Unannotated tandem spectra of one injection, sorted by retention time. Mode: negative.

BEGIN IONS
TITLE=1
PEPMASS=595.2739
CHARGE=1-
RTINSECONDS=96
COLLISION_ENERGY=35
112.9848 100
595.2758 91
251.0913 39
491.1896 22
213.1126 19
163.8546 13
270.0873 13
173.1769 13
END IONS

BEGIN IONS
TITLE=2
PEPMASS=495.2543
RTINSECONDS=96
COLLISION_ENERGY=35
495.2554 100
112.9849 48
118.9034 11
311.3668 9
162.9815 9
232.2576 9
253.2153 8
166.9207 8
86.0120 7
END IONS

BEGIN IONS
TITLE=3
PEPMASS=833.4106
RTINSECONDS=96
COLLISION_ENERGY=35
833.4064 100
112.9848 62
482.8451 30
122.8857 28
270.9646 27
237.9496 26
270.0590 25
98.0504 16
END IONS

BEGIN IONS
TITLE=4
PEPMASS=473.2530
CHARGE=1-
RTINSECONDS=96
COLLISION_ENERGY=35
112.9849 100
68.9952 30
423.2835 3
438.1707 3
343.8433 3
345.1146 3
88.0920 3
72.9340 2
END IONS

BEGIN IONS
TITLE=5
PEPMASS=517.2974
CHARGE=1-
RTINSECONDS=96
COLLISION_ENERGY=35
112.9849 100
482.2337 4
375.7192 3
192.9141 3
176.9520 3
276.9803 3
120.1243 3
83.9612 3
173.9514 3
END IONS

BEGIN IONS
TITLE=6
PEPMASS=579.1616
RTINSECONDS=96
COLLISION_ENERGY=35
112.9848 100
465.1655 10
122.8698 10
540.0320 8
305.7566 7
456.2426 7
467.7144 7
439.5371 7
313.2828 6
82.9647 6
END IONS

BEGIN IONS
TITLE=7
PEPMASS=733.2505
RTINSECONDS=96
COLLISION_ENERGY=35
112.9848 100
310.7249 30
243.8268 25
154.0628 18
112.9886 15
END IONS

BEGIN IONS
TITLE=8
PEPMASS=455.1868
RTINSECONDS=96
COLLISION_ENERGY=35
112.9849 100
68.9951 21
409.2422 11
391.2333 8
333.9172 6
286.2596 6
143.0224 5
254.0000 5
381.6548 5
66.9166 4
END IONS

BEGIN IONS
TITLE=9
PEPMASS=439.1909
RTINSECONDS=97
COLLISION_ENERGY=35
112.9848 100
68.9951 39
85.9461 16
133.1270 12
END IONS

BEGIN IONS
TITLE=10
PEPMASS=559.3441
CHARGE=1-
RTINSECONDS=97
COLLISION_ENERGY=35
112.9848 100
113.9883 4
END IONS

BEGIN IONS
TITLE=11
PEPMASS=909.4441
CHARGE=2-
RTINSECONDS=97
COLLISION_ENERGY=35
909.4430 100
863.4152 32
173.4093 30
147.3075 19
147.3176 13
173.3999 13
862.9453 11
147.3280 10
147.2975 10
147.2882 8
816.8649 8
748.3635 8
486.8533 8
1224.2631 8
833.4079 7
497.5835 7
570.1379 7
296.7004 7
END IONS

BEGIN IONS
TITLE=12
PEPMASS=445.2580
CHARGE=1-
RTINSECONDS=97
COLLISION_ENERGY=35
112.9851 100
68.9953 37
END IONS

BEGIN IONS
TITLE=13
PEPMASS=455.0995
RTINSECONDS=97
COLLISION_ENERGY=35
112.9848 100
68.9951 20
391.2320 10
409.2418 7
313.8448 4
402.0103 4
295.1263 4
190.9654 4
450.2786 3
274.7398 3
END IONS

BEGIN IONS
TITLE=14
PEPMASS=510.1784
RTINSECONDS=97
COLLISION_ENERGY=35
112.9848 100
464.2279 10
494.8863 9
396.1873 9
70.8796 8
286.6857 8
143.1366 7
END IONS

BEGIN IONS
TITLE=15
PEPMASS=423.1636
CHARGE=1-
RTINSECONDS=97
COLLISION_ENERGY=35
293.1014 100
423.1641 40
112.9849 24
121.0290 17
190.9975 16
277.0701 13
251.0914 12
68.9953 10
145.0283 7
89.0238 7
275.0906 7
139.0679 6
419.2385 5
259.9966 5
66.0488 4
67.0969 4
END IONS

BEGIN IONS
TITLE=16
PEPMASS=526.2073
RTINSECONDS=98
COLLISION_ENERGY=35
112.9849 100
460.2185 30
490.2291 24
480.2558 14
240.1341 13
480.2198 8
412.1818 6
412.2170 5
276.2574 5
401.9600 4
482.3376 4
330.1862 4
453.2906 4
252.8158 4
END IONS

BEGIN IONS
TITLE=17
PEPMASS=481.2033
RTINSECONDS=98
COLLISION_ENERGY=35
112.9849 100
68.9951 23
153.0657 11
238.0808 11
379.8493 10
131.0748 9
212.8078 8
120.0222 8
146.0459 8
132.1528 7
103.8545 7
END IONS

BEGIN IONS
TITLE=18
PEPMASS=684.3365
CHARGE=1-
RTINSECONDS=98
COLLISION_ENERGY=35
112.9848 100
153.0656 7
584.9930 6
634.4526 6
568.7296 5
208.1793 5
458.1876 5
255.0676 5
403.1416 5
113.0825 5
424.9544 5
168.8593 4
END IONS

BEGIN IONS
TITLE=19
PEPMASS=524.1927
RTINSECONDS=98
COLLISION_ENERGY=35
112.9848 100
478.2404 8
480.2566 4
153.0661 3
364.6674 3
383.9632 3
123.8898 3
286.0922 3
442.8203 3
511.7103 3
216.7792 3
473.0329 3
464.1227 3
246.7345 3
END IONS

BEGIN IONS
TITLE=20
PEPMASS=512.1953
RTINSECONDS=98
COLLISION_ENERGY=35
112.9849 100
466.2426 20
153.0659 5
398.2010 4
197.1777 4
90.8901 3
461.2852 3
125.8718 3
124.8611 3
END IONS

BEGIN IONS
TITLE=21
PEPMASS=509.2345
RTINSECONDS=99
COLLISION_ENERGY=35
112.9849 100
463.2293 53
509.2339 52
283.1764 23
265.1653 16
463.3059 13
127.0504 10
490.0164 10
293.7408 10
160.8726 10
481.2357 9
384.2257 9
202.9672 9
120.0735 8
END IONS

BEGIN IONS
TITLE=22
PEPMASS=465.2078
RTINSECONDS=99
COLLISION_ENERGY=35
112.9849 100
317.1017 30
421.1860 23
419.2030 22
68.9952 19
465.2055 19
293.1010 16
184.1084 13
240.1337 12
390.3826 11
113.0346 11
153.0661 10
280.2594 10
385.1857 9
314.1335 9
269.1581 9
102.8796 8
END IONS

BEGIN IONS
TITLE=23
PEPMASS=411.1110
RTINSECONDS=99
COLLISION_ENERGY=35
112.9848 100
68.9952 39
365.1815 5
189.0583 3
129.0553 3
184.1072 3
211.9007 3
216.2281 3
72.9496 3
186.8589 2
234.0437 2
END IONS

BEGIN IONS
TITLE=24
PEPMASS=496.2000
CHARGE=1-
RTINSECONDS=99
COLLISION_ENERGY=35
112.9848 100
153.0660 5
122.9448 4
440.7816 3
75.8882 3
198.1741 3
441.1307 3
126.0046 3
290.7496 3
122.9368 3
END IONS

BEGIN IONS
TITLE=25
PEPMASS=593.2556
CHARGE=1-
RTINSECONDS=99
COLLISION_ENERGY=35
112.9849 100
518.2421 94
548.2504 87
548.2855 49
318.9778 22
527.4749 16
240.1330 15
197.0003 13
END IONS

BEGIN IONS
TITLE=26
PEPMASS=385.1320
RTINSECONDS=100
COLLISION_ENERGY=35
112.9848 100
68.9952 39
339.1656 18
339.1302 4
127.0506 4
206.0276 3
211.8844 3
295.1385 3
107.0155 3
109.1469 3
348.1022 3
END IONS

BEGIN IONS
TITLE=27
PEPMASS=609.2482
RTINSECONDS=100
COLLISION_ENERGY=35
112.9848 100
563.2936 28
384.2489 19
370.2327 17
563.2492 14
130.0869 14
411.2585 12
151.0871 12
283.1647 11
197.1174 10
297.1544 10
535.3827 10
318.9779 9
200.1275 9
351.3376 8
433.9606 7
245.9558 7
222.8879 7
END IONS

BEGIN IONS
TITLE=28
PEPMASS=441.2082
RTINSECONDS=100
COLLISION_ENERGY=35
112.9848 100
68.9952 32
395.2048 6
153.0660 2
END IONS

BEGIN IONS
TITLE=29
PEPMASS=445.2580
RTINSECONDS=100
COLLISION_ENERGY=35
112.9849 100
68.9952 39
380.9748 14
399.2344 3
END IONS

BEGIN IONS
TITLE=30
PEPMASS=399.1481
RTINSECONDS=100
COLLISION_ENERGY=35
112.9848 100
68.9952 37
353.1817 18
353.1424 4
83.0495 4
151.9510 4
87.9047 4
127.0507 4
299.8621 4
86.0471 3
82.0636 3
239.8433 3
END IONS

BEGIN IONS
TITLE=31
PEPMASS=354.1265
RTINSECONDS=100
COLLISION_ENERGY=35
112.9848 100
68.9952 51
310.0785 32
282.0840 6
295.0552 4
249.9831 4
END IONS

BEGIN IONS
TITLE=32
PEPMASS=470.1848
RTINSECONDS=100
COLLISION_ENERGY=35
112.9848 100
424.2179 69
68.9952 28
392.1906 15
153.0659 11
139.0505 11
226.1548 9
155.0815 7
169.0968 7
170.0926 6
186.1243 6
139.1723 6
314.7283 6
101.0471 6
END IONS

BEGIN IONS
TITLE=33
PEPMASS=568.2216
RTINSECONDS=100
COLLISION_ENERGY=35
522.2670 100
112.9849 77
522.3037 31
368.9745 15
153.0661 12
168.9882 12
522.2268 11
240.1341 10
221.1530 8
283.1382 8
121.1580 7
END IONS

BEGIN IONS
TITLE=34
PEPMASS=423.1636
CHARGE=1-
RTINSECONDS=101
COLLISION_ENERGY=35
112.9848 100
293.1013 94
423.1647 66
68.9952 44
121.0289 24
333.1539 22
327.1659 22
386.7412 17
115.8482 17
77.9138 17
179.9395 16
417.2671 16
92.8887 15
126.1126 15
122.8364 14
143.0142 14
END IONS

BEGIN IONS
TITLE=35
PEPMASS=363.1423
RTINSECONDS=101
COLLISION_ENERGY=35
318.9778 100
168.9885 93
118.9919 32
327.1655 8
61.9879 7
297.1551 6
END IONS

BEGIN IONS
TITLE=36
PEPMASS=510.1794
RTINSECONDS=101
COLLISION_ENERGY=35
112.9848 100
223.0715 10
240.1339 9
464.2219 8
413.2490 7
464.2592 7
197.8601 6
443.9889 6
128.9007 5
99.0192 5
219.9533 5
110.1486 5
450.1557 5
78.0312 4
200.0155 4
END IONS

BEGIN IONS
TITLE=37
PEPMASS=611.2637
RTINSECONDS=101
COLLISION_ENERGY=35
112.9849 100
565.3091 95
368.9758 30
158.9746 28
575.2445 23
497.2735 23
110.9874 20
311.2202 19
264.9071 19
278.1494 19
299.3572 19
183.8819 18
409.1815 17
94.0654 16
END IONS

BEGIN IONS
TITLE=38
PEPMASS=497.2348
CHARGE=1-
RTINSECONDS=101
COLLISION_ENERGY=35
451.2657 100
451.2291 92
112.9848 69
451.3265 23
249.1121 15
295.1762 15
323.2072 14
283.1393 13
368.9738 13
281.1607 11
407.2011 11
299.1700 11
469.2776 11
453.2081 10
247.0974 10
425.0397 10
166.1547 9
375.8972 9
END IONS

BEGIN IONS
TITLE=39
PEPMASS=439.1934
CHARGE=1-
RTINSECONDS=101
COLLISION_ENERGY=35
112.9848 100
68.9952 37
393.1809 19
393.2238 15
380.1256 10
411.2014 9
374.7659 9
242.0459 9
340.0397 9
374.7378 9
241.1286 8
191.1427 7
68.9972 7
103.1113 7
377.3997 7
END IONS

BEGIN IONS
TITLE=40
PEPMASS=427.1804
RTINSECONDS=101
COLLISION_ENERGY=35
112.9848 100
381.2128 33
68.9952 27
381.1746 8
127.0507 8
153.0659 8
240.1340 7
342.9776 7
122.9235 6
184.1083 6
END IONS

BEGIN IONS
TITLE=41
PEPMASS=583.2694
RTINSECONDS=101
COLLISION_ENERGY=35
112.9849 100
537.2686 45
537.3038 37
505.2749 31
311.1712 28
517.2391 26
368.9755 26
583.2618 25
388.3011 23
103.9393 22
396.0746 21
93.0537 21
165.8239 18
END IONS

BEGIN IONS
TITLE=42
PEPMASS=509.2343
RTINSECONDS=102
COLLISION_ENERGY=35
463.2657 100
463.2291 84
368.9744 67
168.9883 36
112.9850 33
463.2998 24
265.1651 22
509.2347 21
351.8982 17
296.7278 16
259.2017 14
END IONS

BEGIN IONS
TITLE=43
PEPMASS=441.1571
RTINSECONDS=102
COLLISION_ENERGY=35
112.9848 100
68.9952 27
395.2026 21
240.1340 8
110.0244 8
281.1610 7
169.0607 7
193.1593 6
422.7994 6
153.0668 6
END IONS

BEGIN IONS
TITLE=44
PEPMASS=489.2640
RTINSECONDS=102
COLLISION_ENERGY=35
112.9848 100
443.2779 30
68.9951 27
453.2441 20
453.2801 14
430.1011 14
158.9744 12
383.1927 11
401.2703 10
81.1111 10
273.9564 8
90.0396 8
END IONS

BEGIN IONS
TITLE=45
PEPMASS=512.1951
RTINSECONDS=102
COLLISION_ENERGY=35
112.9849 100
482.2248 62
466.2343 50
394.1698 31
434.2017 26
240.1341 22
179.9389 20
225.1490 20
92.0522 17
END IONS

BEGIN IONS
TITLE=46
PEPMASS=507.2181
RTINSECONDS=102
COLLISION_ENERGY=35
461.2520 100
318.9786 50
461.2132 46
461.2883 37
242.9860 27
429.1754 23
309.1552 23
409.7711 20
112.9848 19
115.9202 18
265.2323 18
419.1502 18
END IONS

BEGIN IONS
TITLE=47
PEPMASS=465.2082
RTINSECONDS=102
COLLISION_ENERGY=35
465.2099 100
269.1605 85
236.1049 84
112.9846 79
241.1281 73
419.2041 72
223.1182 72
421.2204 71
174.2218 67
143.0569 66
242.0913 66
352.2817 63
341.9678 62
221.8074 61
216.1671 58
END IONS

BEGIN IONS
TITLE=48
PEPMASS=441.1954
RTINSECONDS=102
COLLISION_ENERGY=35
112.9849 100
68.9952 24
395.1890 14
350.0737 10
127.0505 9
93.0089 9
145.9405 9
66.0663 9
END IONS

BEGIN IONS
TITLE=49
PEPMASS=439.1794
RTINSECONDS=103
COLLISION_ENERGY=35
112.9848 100
439.1744 39
122.9290 34
299.2555 31
393.1782 30
123.1293 28
138.0339 27
221.2543 27
241.1299 27
352.0135 25
96.9594 25
245.1608 24
END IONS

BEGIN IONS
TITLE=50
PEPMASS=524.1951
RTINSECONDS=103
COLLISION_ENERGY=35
112.9848 100
393.9772 77
283.1088 74
478.2422 48
454.1263 41
71.0884 41
240.1323 39
170.9093 35
411.7174 35
440.2916 34
419.2087 33
342.0583 33
396.0111 32
109.9447 32
END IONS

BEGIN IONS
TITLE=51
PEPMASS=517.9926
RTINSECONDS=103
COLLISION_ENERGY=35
472.2742 100
368.9748 52
472.2200 37
460.2168 30
240.1341 23
112.9852 16
168.9885 16
222.1229 12
471.2770 12
318.9767 11
512.3894 10
311.0354 10
72.9809 9
297.0221 9
END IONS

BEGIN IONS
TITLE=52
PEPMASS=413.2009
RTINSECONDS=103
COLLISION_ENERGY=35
168.9885 100
368.9744 91
218.9849 29
118.9919 9
367.1966 7
112.9849 6
196.9831 2
END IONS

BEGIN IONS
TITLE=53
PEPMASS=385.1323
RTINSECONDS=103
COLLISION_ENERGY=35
339.2021 100
339.1652 73
112.9847 63
141.1020 13
271.0610 12
113.0713 12
94.8968 11
80.1142 11
198.1239 11
358.9315 11
148.0217 10
178.0657 10
80.9671 10
END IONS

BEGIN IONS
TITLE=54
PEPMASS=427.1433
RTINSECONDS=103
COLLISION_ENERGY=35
381.2122 100
112.9848 60
68.9951 24
240.1342 18
349.1495 14
139.0506 14
399.2408 12
153.0663 12
205.8143 12
214.8866 12
END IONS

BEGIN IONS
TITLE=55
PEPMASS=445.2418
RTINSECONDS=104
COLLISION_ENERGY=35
380.9746 100
399.2393 31
112.9849 25
100.9329 20
118.9918 19
339.1662 17
68.9953 17
323.1706 16
401.3044 15
109.0652 11
122.9085 11
169.0973 10
158.9746 9
354.2136 9
220.9192 9
152.1832 9
336.7524 9
257.0922 8
END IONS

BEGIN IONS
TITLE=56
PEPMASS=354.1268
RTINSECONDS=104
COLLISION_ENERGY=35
112.9849 100
310.0787 53
68.9952 34
249.9835 12
336.2215 12
332.7960 9
61.9879 8
293.2109 8
70.0529 7
END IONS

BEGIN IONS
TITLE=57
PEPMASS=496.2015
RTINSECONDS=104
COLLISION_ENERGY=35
450.2354 100
326.8244 27
164.0380 26
256.0690 25
122.9041 25
331.8813 22
397.1136 22
205.1229 22
177.0575 21
185.1778 21
180.0881 21
116.8500 21
192.8924 21
END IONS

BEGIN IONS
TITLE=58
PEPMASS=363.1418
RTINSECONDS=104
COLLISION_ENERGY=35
318.9780 100
168.9883 88
118.9917 36
61.9878 35
327.1661 26
327.2019 20
317.1625 11
299.1710 10
93.0952 7
143.9667 6
202.1546 6
END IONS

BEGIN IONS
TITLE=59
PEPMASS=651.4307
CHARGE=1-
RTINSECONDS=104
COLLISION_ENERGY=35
651.4306 100
605.3422 15
412.2791 7
225.1481 5
297.1515 5
426.2952 4
130.0864 3
112.9845 3
577.4299 3
495.3367 3
151.0865 3
118.9072 2
END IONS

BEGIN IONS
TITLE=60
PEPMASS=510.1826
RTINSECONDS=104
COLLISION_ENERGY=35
112.9849 100
464.2216 95
133.9354 59
224.9664 57
END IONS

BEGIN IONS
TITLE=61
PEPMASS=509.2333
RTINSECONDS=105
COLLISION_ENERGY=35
463.2647 100
463.2297 51
265.1465 29
112.9849 24
297.1519 22
153.1015 19
410.4853 19
75.0749 19
236.2176 18
198.8813 17
163.1643 17
70.8770 16
196.2486 15
END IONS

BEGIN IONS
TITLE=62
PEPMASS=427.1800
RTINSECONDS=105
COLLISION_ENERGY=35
381.2128 100
112.9848 31
139.0502 21
68.9952 20
169.0969 14
186.0547 13
129.0896 12
195.1127 11
215.9086 11
120.9801 10
70.0853 9
END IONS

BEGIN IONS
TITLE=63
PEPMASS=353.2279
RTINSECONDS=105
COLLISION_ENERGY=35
309.0749 100
281.0800 23
153.0659 11
294.0525 11
307.1763 10
279.0690 9
325.1873 8
333.9878 7
147.9103 6
353.2328 6
212.1390 6
69.9932 6
319.3176 5
231.8461 5
128.8400 5
END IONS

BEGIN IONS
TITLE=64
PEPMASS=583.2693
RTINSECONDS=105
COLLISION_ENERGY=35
311.1668 100
297.1516 85
537.3047 38
312.1703 31
298.1548 26
174.9551 26
392.9743 23
556.8891 23
149.1823 20
128.0638 19
161.8927 19
474.3563 18
136.8270 18
497.1448 17
END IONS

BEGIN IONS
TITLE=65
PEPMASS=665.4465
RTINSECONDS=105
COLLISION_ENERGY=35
665.4474 100
311.1672 11
297.1515 10
440.3108 9
265.1464 8
411.2593 5
619.3188 5
309.1733 5
426.2961 4
325.2114 4
130.0867 3
307.1578 3
512.6732 3
82.9500 3
563.4525 3
468.8245 3
93.9026 3
149.1038 2
END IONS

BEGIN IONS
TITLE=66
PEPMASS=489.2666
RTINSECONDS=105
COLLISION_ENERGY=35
112.9849 100
383.2289 55
68.9954 31
401.2706 28
453.2802 24
443.2776 24
184.2276 23
END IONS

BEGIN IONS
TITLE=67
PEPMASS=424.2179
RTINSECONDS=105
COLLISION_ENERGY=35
424.2186 100
378.2134 93
380.2284 38
396.2230 35
228.1711 31
122.8980 30
378.1864 29
316.8803 27
END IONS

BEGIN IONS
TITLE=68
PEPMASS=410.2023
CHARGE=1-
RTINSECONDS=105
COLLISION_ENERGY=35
364.1978 100
382.2074 73
184.1083 49
122.9180 35
83.9807 34
179.0121 33
106.8586 32
373.0092 31
345.1910 30
END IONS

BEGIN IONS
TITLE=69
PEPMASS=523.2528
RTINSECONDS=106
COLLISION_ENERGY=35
392.9746 100
523.2536 80
311.1703 29
417.2117 26
265.1463 25
477.2452 19
112.9851 12
477.2806 12
297.1527 9
266.1490 9
505.2767 8
196.0550 7
84.9142 7
99.0978 7
348.1786 6
173.0107 6
END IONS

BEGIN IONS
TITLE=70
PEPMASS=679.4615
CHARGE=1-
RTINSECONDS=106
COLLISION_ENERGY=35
679.4619 100
311.1667 21
265.1461 14
297.1509 14
440.3102 12
633.3353 10
253.1799 6
425.2748 6
130.0866 6
270.2055 5
339.2276 5
277.1830 5
583.2416 4
312.2628 4
307.1569 4
392.9763 4
167.8636 4
465.9323 4
END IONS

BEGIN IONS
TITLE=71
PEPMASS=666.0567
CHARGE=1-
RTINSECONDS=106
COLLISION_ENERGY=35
666.0569 100
620.0641 5
184.0392 3
358.9983 2
636.0591 2
652.0540 2
515.0430 1
249.0542 1
543.0372 1
311.1670 1
221.0594 1
297.1513 1
486.0281 1
END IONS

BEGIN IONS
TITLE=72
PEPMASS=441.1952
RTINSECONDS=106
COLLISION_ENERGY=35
112.9849 100
395.2292 63
297.1514 35
68.9952 28
151.0391 27
141.1024 26
132.0216 25
395.2032 24
139.0500 23
197.9492 21
END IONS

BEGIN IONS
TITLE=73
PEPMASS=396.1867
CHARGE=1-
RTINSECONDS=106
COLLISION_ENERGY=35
350.1817 100
368.1918 52
311.1672 42
166.0611 37
112.9848 36
339.1497 34
122.8594 32
187.0414 31
233.9954 30
165.9061 30
166.0268 28
106.9134 27
END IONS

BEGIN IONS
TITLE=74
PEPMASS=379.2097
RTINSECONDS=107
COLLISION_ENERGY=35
311.1669 100
174.9550 10
183.0109 8
146.9598 3
END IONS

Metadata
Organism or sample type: Homo sapiens
MS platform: Obitrap ID-X Tribrid
Study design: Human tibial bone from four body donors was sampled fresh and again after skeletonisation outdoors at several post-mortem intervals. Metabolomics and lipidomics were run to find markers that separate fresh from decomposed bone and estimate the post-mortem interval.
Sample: decomposition stage: Skeletonised; time: 834 days post-mortem; material: tibial bone; method: HILIC, negative ESI, metabolomics; clinical group: deceased body donor
Project: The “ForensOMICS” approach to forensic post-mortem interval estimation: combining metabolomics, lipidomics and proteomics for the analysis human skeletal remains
